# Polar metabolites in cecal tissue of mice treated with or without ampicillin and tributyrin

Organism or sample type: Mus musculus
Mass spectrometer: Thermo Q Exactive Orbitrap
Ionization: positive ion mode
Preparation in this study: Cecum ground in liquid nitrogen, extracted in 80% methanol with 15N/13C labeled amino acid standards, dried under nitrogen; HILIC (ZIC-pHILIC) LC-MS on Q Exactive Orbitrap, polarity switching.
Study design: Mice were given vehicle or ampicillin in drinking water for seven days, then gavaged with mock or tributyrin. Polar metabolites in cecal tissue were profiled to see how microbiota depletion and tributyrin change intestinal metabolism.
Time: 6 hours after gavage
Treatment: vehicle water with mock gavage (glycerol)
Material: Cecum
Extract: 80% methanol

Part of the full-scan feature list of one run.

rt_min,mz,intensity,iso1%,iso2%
2.49,181.122,1.4e5,-,-
2.49,336.202,1.3e5,-,-
2.49,139.112,1.3e5,-,-
2.49,195.138,1.3e5,-,-
2.49,280.139,1.2e5,-,-
2.49,169.133,1.2e5,-,-
2.49,328.233,1.2e5,-,-
2.49,292.175,1.1e5,-,-
2.49,171.149,1.1e5,-,-
2.49,227.128,1.1e5,-,-
2.49,215.128,1.1e5,-,-
2.49,228.160,1.0e5,-,-
2.49,263.113,1.0e5,-,-
2.49,246.152,1.0e5,-,-
2.49,324.202,9.9e4,-,-
2.49,213.149,9.6e4,-,-
2.49,218.139,9.3e4,-,-
2.49,179.143,8.9e4,-,-
2.49,197.154,8.9e4,-,-
2.49,262.165,7.8e4,-,-
2.49,226.165,7.7e4,-,-
2.49,151.112,7.5e4,-,-
2.49,194.118,7.0e4,-,-
2.49,250.159,6.9e4,-,-
2.49,372.259,6.6e4,-,-
2.49,125.060,6.4e4,-,-
2.49,283.154,6.2e4,-,-
2.49,165.091,6.2e4,-,-
2.49,109.065,6.1e4,-,-
2.49,165.127,6.0e4,-,-
2.49,230.211,5.7e4,-,-
2.49,154.134,5.6e4,-,-
2.49,328.248,5.3e4,-,-
2.49,253.180,5.2e4,-,-
2.49,217.107,5.1e4,-,-
2.49,285.205,5.0e4,-,-
2.49,133.101,4.9e4,-,-
2.49,311.185,4.9e4,-,-
2.49,289.164,4.8e4,-,-
2.49,210.185,4.7e4,-,-
